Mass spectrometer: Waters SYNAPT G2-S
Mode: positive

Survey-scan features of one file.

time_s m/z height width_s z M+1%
34 114.968 5.0e2 6 - -
49 181.930 5.0e2 6 - -
55 280.096 5.0e2 17 - -
70 199.003 6.2e2 11 - -
74 191.940 5.1e2 49 - -
75 209.927 6.0e2 10 - -
171 127.979 5.8e2 13 - -
184 191.940 4.9e2 11 - -
188 193.929 5.8e2 34 - -
224 98.962 6.9e2 7 - -
225 191.940 5.1e2 10 - -
248 139.987 5.5e2 10 - -
250 195.911 5.0e2 5 - -
257 173.078 6.3e2 8 - -
266 214.917 5.1e2 5 - -
274 139.989 5.4e2 7 - -
276 173.078 5.4e2 17 - -
283 280.095 7.2e2 3 - -
289 217.104 2.2e3 21 - -
291 157.083 5.9e2 11 - -
308 157.083 8.9e2 33 - -
309 190.934 4.9e2 6 - -
310 219.053 6.1e2 23 - -
320 102.013 4.9e2 8 - -
325 261.128 8.7e2 3 - -
333 104.009 5.9e2 9 - -
334 191.940 5.3e2 10 - -
339 126.971 8.0e2 5 - -
341 305.156 5.2e2 6 - -
348 158.096 4.9e2 25 - -
361 84.960 1.3e3 63 - -
367 130.966 5.7e2 6 - -
374 96.961 4.7e3 184 - -
376 112.956 5.8e2 5 - -
379 213.109 1.1e3 26 - -
382 102.012 6.3e2 4 - -
384 280.094 7.0e2 11 - -
388 215.124 6.8e3 29 - -
391 112.956 5.2e2 11 - -
395 216.127 1.2e3 6 - -
398 190.932 7.4e2 16 - -
408 130.966 6.2e2 4 - -
411 533.628 7.2e2 3 - -
413 192.948 4.9e2 5 - -
417 137.987 2.0e3 150 - -
421 195.912 7.4e2 5 - -
426 139.988 9.4e2 73 - -
426 564.355 5.1e2 5 - -
433 831.086 6.5e2 4 - -
434 182.190 6.4e3 10 1 14
434 738.898 1.1e3 6 - -
435 112.956 5.9e2 27 - -
437 141.958 8.0e2 19 - -
439 739.278 7.2e2 6 - -
439 844.451 6.2e2 6 - -
443 738.902 8.1e2 8 - -
444 98.961 1.3e3 85 - -
444 271.150 1.3e3 7 - -
448 273.166 6.5e3 18 - -
448 239.088 3.2e3 15 - -
448 217.105 1.8e3 7 - -
448 173.080 1.5e3 5 - -
452 792.360 2.3e3 18 - -
454 893.905 1.6e4 23 - -
454 894.095 1.3e4 17 - -
454 953.366 1.1e4 22 - -
454 1021.608 1.1e4 23 - -
454 893.717 9.7e3 20 2 72
454 953.700 9.3e3 17 - -
454 752.869 8.6e3 14 - -
454 953.297 8.4e3 17 3 110
454 1099.959 7.0e3 10 - -
454 752.817 6.5e3 18 - -
454 841.734 6.3e3 14 - -
454 751.917 5.6e3 12 - -
454 892.842 5.2e3 10 - -
454 1099.882 5.1e3 20 - -
454 793.750 4.9e3 14 - -
454 793.582 4.7e3 20 - -
454 840.440 4.6e3 23 - -
454 753.134 4.5e3 15 - -
454 1021.178 4.3e3 12 2 161
454 715.425 4.1e3 23 - -
454 840.561 4.1e3 17 - -
454 752.133 3.8e3 20 - -
454 895.346 2.9e3 14 - -
454 840.617 2.8e3 16 - -
454 752.178 2.0e3 16 - -
457 841.382 1.6e4 22 - -
457 893.966 1.6e4 17 1 13
457 841.500 1.6e4 14 1 23
457 894.031 1.5e4 14 - -
457 893.844 1.4e4 17 - -
457 953.499 1.4e4 20 - -
457 841.442 1.4e4 17 - -
457 841.321 1.3e4 12 - -
457 893.780 1.2e4 14 - -
457 794.751 1.2e4 23 - -
457 794.805 1.2e4 17 - -
457 841.559 1.1e4 23 - -
